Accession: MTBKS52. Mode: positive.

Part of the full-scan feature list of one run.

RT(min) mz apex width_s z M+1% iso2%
14.42 480.466 9.1e0 4 - - -
14.42 149.025 5.5e0 4 - - -
14.43 537.188 1.0e1 7 - - -
14.43 506.480 7.1e0 5 - - -
14.43 112.331 5.2e0 3 - - -
14.43 111.834 3.0e0 4 - - -
14.43 187.986 5.1e0 4 - - -
14.44 223.994 4.2e1 7 - - -
14.44 183.975 1.3e1 3 - - -
14.45 505.258 2.2e1 6 - - -
14.45 448.262 1.9e1 4 - - -
14.45 313.912 1.4e1 4 - - -
14.45 101.505 1.2e1 11 - - -
14.46 270.097 2.0e1 3 - - -
14.46 507.272 1.4e1 7 - - -
14.46 137.966 1.2e1 4 - - -
14.46 485.297 1.1e1 3 - - -
14.47 453.783 1.5e1 6 - - -
14.48 145.959 3.2e1 13 - - -
14.48 138.971 1.2e1 6 - - -
14.48 137.970 1.1e1 7 - - -
14.48 240.886 6.1e0 5 - - -
14.49 270.102 2.3e1 6 - - -
14.49 746.568 1.0e1 5 - - -
14.49 124.968 6.1e0 4 - - -
14.49 165.988 1.5e1 7 - - -
14.50 224.983 8.1e0 5 - - -
14.51 241.890 3.4e1 11 - - -
14.51 581.594 6.1e0 4 - - -
14.52 284.918 2.3e1 3 - - -
14.52 244.893 1.4e1 5 - - -
14.52 399.311 8.1e0 3 - - -
14.52 540.554 8.1e0 4 - - -
14.52 304.975 6.1e0 5 - - -
14.52 140.472 4.7e0 9 - - -
14.52 391.313 4.1e0 4 - - -
14.53 113.964 2.1e1 3 - - -
14.54 539.199 3.3e1 9 - - -
14.54 271.095 1.2e1 10 - - -
14.54 117.957 8.9e0 5 - - -
14.54 101.968 9.1e0 4 - - -
14.54 536.180 5.1e0 4 - - -
14.55 165.997 1.8e1 10 - - -
14.55 101.013 9.1e0 2 - - -
14.55 492.446 7.1e0 5 - - -
14.56 223.991 4.2e1 10 - - -
14.56 145.956 2.8e1 6 - - -
14.56 448.242 2.1e1 3 - - -
14.56 114.971 4.1e0 4 - - -
14.58 241.886 3.1e1 11 - - -
14.58 483.277 1.3e1 3 - - -
14.58 128.955 8.1e0 5 - - -
14.58 506.464 7.1e0 5 - - -
14.58 124.950 4.1e0 5 - - -
14.60 113.967 2.6e1 5 - - -
14.60 256.264 2.0e1 4 - - -
14.60 338.341 1.4e1 4 - - -
14.60 114.019 1.1e1 7 - - -
14.60 494.480 1.0e1 7 - - -
14.60 172.986 7.1e0 5 - - -
14.60 470.474 4.1e0 5 - - -
14.63 485.288 1.5e1 4 - - -
14.63 146.981 8.7e0 10 - - -
14.63 408.647 3.0e0 5 - - -
14.64 256.260 2.6e1 3 - - -
14.64 113.522 5.1e0 3 - - -
14.65 286.909 2.0e1 3 - - -
14.65 272.880 7.1e0 5 - - -
14.65 408.376 6.1e0 6 - - -
14.65 112.413 3.0e0 6 - - -
14.65 539.189 2.8e1 6 - - -
14.65 285.913 9.1e0 3 - - -
14.65 108.021 5.1e0 4 - - -
14.66 223.986 3.4e1 3 - - -
14.66 270.098 1.7e1 5 - - -
14.66 582.585 8.1e0 5 - - -
14.66 274.856 7.1e0 6 - - -
14.66 112.087 4.1e0 5 - - -
14.67 250.866 5.3e0 3 - - -
14.68 636.303 1.1e1 4 - - -
14.68 576.564 6.1e0 4 - - -
14.69 639.313 1.4e1 3 - - -
14.69 594.597 9.1e0 3 1 44 -
14.69 203.001 4.1e0 5 - - -
14.70 492.455 1.1e1 4 - - -
14.70 566.590 9.8e0 5 - - -
14.71 112.518 3.8e1 16 - - -
14.71 654.333 2.3e1 6 - - -
14.71 547.485 3.0e0 4 - - -
14.73 102.131 1.5e1 6 - - -
14.73 140.959 1.4e1 4 - - -
14.73 117.963 1.1e1 6 - - -
14.73 111.599 4.1e0 10 - - -
14.74 245.887 2.8e1 7 - - -
14.74 638.330 1.5e1 5 - - -
14.75 539.203 3.5e1 8 - - -
14.75 490.427 9.1e0 4 - - -
14.76 494.477 1.1e1 5 - - -
14.76 498.492 9.1e0 5 - - -
14.76 223.987 3.6e1 4 - - -
14.76 506.469 1.3e1 4 - - -
14.76 522.500 1.1e1 5 - - -
14.76 715.179 9.1e0 4 - - -
14.77 245.883 2.9e1 4 - - -
14.77 113.963 2.0e1 7 - - -
14.77 286.914 1.5e1 6 - - -
14.77 547.485 8.1e0 4 - - -
14.77 161.977 7.1e0 7 - - -
14.78 480.462 1.3e1 6 - - -
14.78 185.988 8.1e0 2 - - -
14.78 354.927 7.1e0 4 - - -
14.78 182.185 6.1e0 3 - - -
14.79 142.990 2.7e1 14 - - -
14.79 508.489 2.1e1 13 - - -
14.79 595.615 3.0e0 3 - - -
14.80 607.598 1.1e1 5 - - -
14.81 113.966 2.3e1 4 - - -
14.81 448.252 2.0e1 10 - - -
14.81 452.425 8.1e0 4 - - -
14.81 306.888 6.1e0 4 - - -
14.81 628.490 5.1e0 4 - - -
14.82 145.961 3.8e1 3 - - -
14.82 554.553 9.1e0 4 - - -
14.82 576.553 1.2e1 3 - - -
14.82 110.522 6.4e0 11 - - -
14.83 453.788 2.3e1 3 - - -
14.83 496.477 1.8e1 5 - - -
14.83 608.623 1.1e1 5 - - -
14.84 505.261 3.0e1 5 - - -
14.84 541.194 2.1e1 9 - - -
14.84 510.507 1.8e1 7 - - -
14.84 338.339 1.6e1 4 - - -
14.84 156.986 1.1e1 3 - - -
14.84 687.650 4.1e0 4 - - -
14.85 110.017 3.9e1 9 - - -
14.85 109.518 7.1e0 3 - - -
14.86 633.611 9.1e0 2 - - -
14.86 646.628 7.5e0 5 - - -
14.87 111.753 8.0e0 3 - - -
14.87 153.958 5.6e0 3 - - -
14.87 552.552 1.7e1 4 - - -
14.87 536.530 1.4e1 6 - - -
14.88 466.264 1.4e1 5 - - -
14.88 117.958 1.4e1 7 - - -
14.88 534.509 1.1e1 6 - - -
14.88 716.202 9.1e0 5 - - -
14.88 299.904 6.1e0 4 - - -
14.90 224.998 1.7e1 5 - - -
14.90 715.209 1.0e1 11 - - -
14.90 620.629 9.2e0 3 - - -
14.90 579.571 8.1e0 3 - - -
14.91 639.139 1.2e1 5 - - -
14.91 167.991 8.6e0 7 - - -
14.91 464.425 4.1e0 4 - - -
14.92 215.899 1.0e1 4 - - -
14.92 145.956 3.8e1 8 - - -
14.92 244.890 1.4e1 5 - - -
14.92 558.509 8.1e0 3 - - -
14.93 165.993 3.2e1 7 - - -
14.93 156.997 1.6e1 3 - - -
14.93 111.896 8.1e0 3 - - -
14.94 492.449 7.1e0 8 - - -
14.95 142.989 3.4e1 8 - - -
14.95 158.967 2.4e1 11 - - -
14.95 102.510 1.0e1 4 - - -
14.95 163.984 8.1e0 3 - - -
14.95 314.911 7.1e0 5 - - -
14.96 494.471 2.2e1 9 - - -
14.96 147.956 1.1e1 8 - - -
14.96 589.554 9.1e0 3 - - -
14.96 619.606 8.1e0 4 - - -
14.96 452.415 8.1e0 7 - - -
14.97 512.513 1.6e1 6 - - -
14.98 286.912 2.4e1 4 - - -
14.98 606.593 1.6e1 3 - - -
14.98 504.451 8.1e0 6 - - -
14.98 137.970 1.7e1 4 - - -
14.98 111.461 1.4e1 5 - - -
14.98 187.982 1.4e1 5 - - -
14.98 620.621 1.3e1 5 - - -
14.98 182.192 1.2e1 5 - - -
14.98 634.627 1.2e1 4 - - -
14.99 538.539 1.8e1 9 - - -
14.99 117.958 1.0e1 4 - - -
15.00 453.784 3.2e1 5 - - -
15.00 188.986 1.3e1 3 - - -
15.00 207.003 6.4e0 3 - - -
15.00 541.441 4.1e0 5 - - -
15.01 101.966 1.3e1 5 - - -
15.01 108.518 5.1e0 5 - - -
15.01 354.325 4.1e0 3 - - -
15.02 178.991 1.8e1 6 - - -
15.02 167.987 1.7e1 8 - - -
15.02 616.572 1.0e1 3 - - -
15.02 111.566 8.7e0 5 - - -
15.03 213.892 1.2e1 4 - - -
15.03 158.960 2.3e1 7 - - -
15.03 112.965 1.9e1 4 - - -
15.03 636.638 1.1e1 3 - - -
15.03 102.009 7.1e0 6 - - -
